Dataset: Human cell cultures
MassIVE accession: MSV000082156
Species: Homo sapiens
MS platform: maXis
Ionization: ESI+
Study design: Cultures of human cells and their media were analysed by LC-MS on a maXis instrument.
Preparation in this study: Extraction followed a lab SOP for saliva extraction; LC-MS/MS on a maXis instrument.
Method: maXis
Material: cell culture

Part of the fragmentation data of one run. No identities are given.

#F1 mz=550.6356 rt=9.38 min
VS, over 70% | 309.3360
S, 30 to 70% | 163.0002 / 193.0092 / 215.0889 / 296.2986 / 298.3394 / 299.2984 / 320.1971 / 337.9132 / 477.3238 / 547.5219 / 548.3949
M, 10 to 30% | 290.9335 / 487.9755

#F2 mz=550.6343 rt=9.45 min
VS, over 70% | 550.6326
W, up to 10% | 209.1385 / 225.0539 / 282.2753 / 295.2851 / 299.3489 / 315.3529 / 351.1942 / 381.1983 / 421.2323 / 462.9128 / 491.2945 / 493.2294 / 509.2513 / 510.9429 / 528.0001 / 547.4360 / 548.6141

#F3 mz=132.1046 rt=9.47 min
VS, over 70% | 86.0983 / 132.1034
M, 10 to 30% | 87.1003 / 121.9299

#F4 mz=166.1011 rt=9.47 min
VS, over 70% | 166.0980
M, 10 to 30% | 120.0851 / 122.0756 / 124.0906 / 149.0850 / 150.0649

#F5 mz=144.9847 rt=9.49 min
VS, over 70% | 121.9653 / 144.9819
M, 10 to 30% | 103.9555 / 131.9615
W, up to 10% | 103.9715 / 131.9899

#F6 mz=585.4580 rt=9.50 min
VS, over 70% | 215.1342
S, 30 to 70% | 207.1376 / 225.1477 / 299.1230 / 299.3027 / 307.2602 / 351.1761 / 395.1549 / 546.9608

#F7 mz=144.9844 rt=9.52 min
VS, over 70% | 121.9668 / 144.9819
M, 10 to 30% | 131.9612
W, up to 10% | 103.9526

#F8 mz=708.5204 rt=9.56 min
VS, over 70% | 708.5165
S, 30 to 70% | 439.2033 / 495.2631 / 551.3338 / 663.4622 / 664.4643
M, 10 to 30% | 101.0635 / 251.0443 / 253.2622 / 327.0813 / 333.2009 / 369.3602 / 383.1487 / 384.1483 / 440.1894 / 455.2392 / 468.2355 / 496.2621 / 520.1277 / 580.0075 / 607.4014 / 665.4592 / 687.0063 / 705.5348 / 706.4886 / 706.5287
W, up to 10% | 280.2734 / 341.2129 / 368.0882 / 441.8729 / 496.7749 / 497.2633 / 552.3107 / 608.3952 / 611.6974 / 665.4996

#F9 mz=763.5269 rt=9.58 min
VS, over 70% | 101.0716
M, 10 to 30% | 97.0825 / 184.0803 / 377.3394 / 409.2421 / 533.5352 / 540.5183 / 551.3369 / 587.2739 / 760.5311 / 760.5882 / 761.5910
W, up to 10% | 579.3530 / 760.6520 / 761.5385

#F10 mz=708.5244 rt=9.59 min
VS, over 70% | 439.2004 / 607.3876 / 663.4631
S, 30 to 70% | 149.1282 / 341.2069 / 495.2676 / 551.3244 / 583.0334 / 664.4667 / 705.5716
M, 10 to 30% | 327.0822 / 328.0729 / 351.1899 / 370.3626 / 375.0935 / 399.2084 / 433.3561 / 444.5453 / 496.2925 / 517.3712 / 549.3545 / 552.3439 / 552.3812 / 553.3164 / 559.4328 / 608.3966 / 664.3759 / 667.5753 / 705.5291 / 706.4644 / 706.5803 / 706.6184
W, up to 10% | 560.7226 / 669.4770

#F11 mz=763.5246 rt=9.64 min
VS, over 70% | 101.0718
M, 10 to 30% | 184.0759 / 760.5772
W, up to 10% | 100.1100 / 147.0673 / 269.1344 / 456.1359 / 608.3864 / 700.6020 / 701.5829 / 701.9149 / 707.3497 / 720.9669 / 759.5186 / 761.5778 / 763.5250

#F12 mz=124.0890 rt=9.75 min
VS, over 70% | 124.0899
M, 10 to 30% | 123.0947
W, up to 10% | 123.8466 / 123.9693 / 124.0455

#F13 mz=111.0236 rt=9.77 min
VS, over 70% | 100.0173

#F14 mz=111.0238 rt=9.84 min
VS, over 70% | 98.9600

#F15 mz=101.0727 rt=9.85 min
VS, over 70% | 101.0714
M, 10 to 30% | 101.0054
W, up to 10% | 100.1118

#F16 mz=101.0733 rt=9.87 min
VS, over 70% | 101.0718
M, 10 to 30% | 100.1139
W, up to 10% | 101.2140

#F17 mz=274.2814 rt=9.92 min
VS, over 70% | 215.1336 / 230.1620 / 256.2544
S, 30 to 70% | 216.0020

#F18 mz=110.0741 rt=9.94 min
VS, over 70% | 110.0723
M, 10 to 30% | 97.0085

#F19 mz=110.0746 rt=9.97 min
VS, over 70% | 99.5139
S, 30 to 70% | 108.5194 / 110.0716
M, 10 to 30% | 90.5043 / 91.0270 / 100.0131 / 102.3175

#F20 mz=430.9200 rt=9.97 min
VS, over 70% | 254.9035 / 283.9148 / 357.8987
S, 30 to 70% | 104.1054 / 126.0024 / 139.1148 / 159.0035 / 175.0278 / 184.0705 / 188.9959 / 200.0306 / 201.0245 / 213.9143 / 221.0097 / 235.8477 / 269.1089 / 275.0030 / 281.9003 / 284.9459 / 314.1848 / 315.8645 / 316.0291 / 334.7187 / 337.1625 / 339.1735 / 342.8897 / 357.1851 / 379.1286 / 389.1664 / 389.8196 / 390.8113 / 392.3160 / 407.8039 / 420.2733 / 424.3133 / 425.7949

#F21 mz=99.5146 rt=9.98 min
VS, over 70% | 88.0063 / 97.0113
M, 10 to 30% | 87.0036 / 88.0240 / 89.0035 / 98.0075
W, up to 10% | 78.9996 / 88.0460 / 88.9854 / 91.9896 / 97.9561

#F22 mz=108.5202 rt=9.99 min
VS, over 70% | 98.0150
S, 30 to 70% | 89.0094
M, 10 to 30% | 93.9604 / 97.9545 / 100.0156 / 101.1306

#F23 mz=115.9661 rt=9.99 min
VS, over 70% | 115.9651
W, up to 10% | 92.9470 / 97.9536 / 98.9613 / 102.9647 / 104.0293 / 108.9624 / 110.9573

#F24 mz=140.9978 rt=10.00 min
VS, over 70% | 96.9749 / 97.9689 / 106.9423 / 113.9645 / 140.9978
S, 30 to 70% | 101.9383 / 118.9448 / 118.9719 / 126.9719 / 130.9629 / 131.9804 / 132.9776
M, 10 to 30% | 116.0886

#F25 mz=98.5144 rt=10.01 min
VS, over 70% | 87.0053
M, 10 to 30% | 77.9999 / 88.0072 / 88.0232 / 96.0103 / 97.0110
W, up to 10% | 79.0210 / 80.9430 / 83.0006 / 89.0128 / 90.0083

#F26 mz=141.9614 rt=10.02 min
VS, over 70% | 130.9689 / 131.9743
S, 30 to 70% | 83.9270 / 89.9395 / 97.9717 / 110.9588 / 113.9693 / 115.9671 / 116.9783 / 122.1275 / 124.9555 / 125.9601 / 133.9535
M, 10 to 30% | 110.9404 / 111.9535 / 113.9388 / 128.9505 / 129.9649
